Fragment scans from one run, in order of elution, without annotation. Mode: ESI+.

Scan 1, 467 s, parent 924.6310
227.202 = 5
311.288 = 1
312.298 = 2
639.354 = 2
920.598 = 3
921.620 = 4
922.012 = 1
922.611 = 2
922.689 = 1
923.090 = 1
924.630 = 100

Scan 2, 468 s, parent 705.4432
133.087 = 9
215.127 = 19
273.151 = 5
309.278 = 20
311.293 = 43
312.295 = 7
313.309 = 5
447.283 = 4
540.461 = 16
541.456 = 6
642.401 = 5
685.447 = 6
701.430 = 5
701.481 = 5
702.447 = 14
702.492 = 13
702.666 = 5
702.950 = 16
703.417 = 17
703.496 = 26
703.522 = 27
705.439 = 100

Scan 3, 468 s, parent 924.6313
177.111 = 1
227.200 = 9
228.207 = 2
311.294 = 1
639.357 = 1
920.605 = 3
921.543 = 1
921.615 = 3
921.691 = 1
922.000 = 1
922.626 = 2
924.630 = 100

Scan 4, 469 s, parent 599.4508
133.085 = 2
144.098 = 1
173.076 = 1
199.136 = 2
211.131 = 1
215.153 = 1
293.172 = 1
309.277 = 2
353.312 = 1
413.339 = 1
437.336 = 2
453.323 = 1
479.239 = 1
536.442 = 1
581.461 = 1
595.879 = 2
596.402 = 3
597.387 = 18
597.710 = 17
597.865 = 2
597.942 = 1
599.450 = 100

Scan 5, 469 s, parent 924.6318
133.086 = 2
227.202 = 14
228.206 = 2
309.280 = 2
312.298 = 2
459.325 = 1
491.325 = 1
639.356 = 2
640.367 = 1
841.043 = 1
920.586 = 2
920.648 = 1
921.638 = 3
921.970 = 1
922.000 = 2
922.491 = 1
922.574 = 3
922.669 = 1
923.089 = 3
924.630 = 100

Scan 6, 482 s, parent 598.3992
89.062 = 4
129.054 = 1
133.085 = 4
149.135 = 1
177.113 = 3
179.127 = 2
188.099 = 2
221.138 = 3
233.152 = 1
254.148 = 2
313.274 = 2
341.345 = 2
417.322 = 1
456.381 = 2
461.767 = 1
579.436 = 3
587.405 = 3
587.902 = 2
595.461 = 2
595.920 = 7
596.429 = 4
598.399 = 100

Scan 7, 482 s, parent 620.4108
245.938 = 9
246.920 = 6
247.930 = 7
269.939 = 6
287.947 = 7
289.941 = 11
291.938 = 7
329.956 = 8
331.953 = 8
351.961 = 8
393.972 = 15
413.978 = 6
415.974 = 8
455.988 = 12
475.990 = 10
477.995 = 11
540.006 = 34
558.017 = 11
617.440 = 11
617.934 = 7
618.441 = 12
620.411 = 100

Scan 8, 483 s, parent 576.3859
89.061 = 3
109.063 = 1
133.085 = 2
155.110 = 1
166.089 = 1
177.112 = 2
225.168 = 1
232.129 = 1
269.107 = 1
276.154 = 1
339.319 = 2
439.259 = 1
475.895 = 1
543.380 = 1
565.397 = 4
565.892 = 2
572.436 = 1
573.425 = 12
573.903 = 4
574.426 = 4
574.883 = 2
576.386 = 100

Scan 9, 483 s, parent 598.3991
171.111 = 1
177.091 = 1
177.114 = 1
189.128 = 1
199.137 = 2
210.115 = 3
265.165 = 2
269.181 = 1
287.142 = 1
292.233 = 1
455.369 = 1
461.296 = 1
578.433 = 1
579.442 = 3
580.480 = 2
587.404 = 3
595.377 = 2
595.417 = 3
595.917 = 7
596.395 = 3
596.427 = 4
598.396 = 100

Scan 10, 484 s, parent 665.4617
175.094 = 2
177.110 = 2
184.073 = 2
203.112 = 2
227.192 = 2
271.139 = 2
283.278 = 2
311.294 = 3
312.302 = 1
409.214 = 5
442.248 = 2
455.373 = 3
477.358 = 2
505.342 = 4
506.354 = 2
661.921 = 3
662.431 = 6
662.911 = 2
662.957 = 2
663.451 = 17
663.920 = 3
665.459 = 100

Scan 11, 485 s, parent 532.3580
89.061 = 4
133.085 = 4
166.091 = 1
177.113 = 4
178.113 = 1
188.102 = 2
189.087 = 1
199.126 = 3
210.110 = 1
221.137 = 2
234.085 = 1
237.143 = 1
245.137 = 2
276.158 = 2
337.308 = 2
341.297 = 1
395.733 = 1
435.196 = 1
529.390 = 3
529.883 = 2
530.383 = 2
532.359 = 100

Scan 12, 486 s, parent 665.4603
127.078 = 2
133.103 = 3
137.097 = 2
184.079 = 3
189.115 = 2
211.098 = 2
235.131 = 2
244.208 = 2
257.126 = 2
265.144 = 2
311.289 = 3
387.198 = 2
409.222 = 14
481.363 = 2
505.350 = 5
634.446 = 2
661.914 = 7
662.417 = 3
662.925 = 8
663.444 = 8
663.476 = 11
665.458 = 100
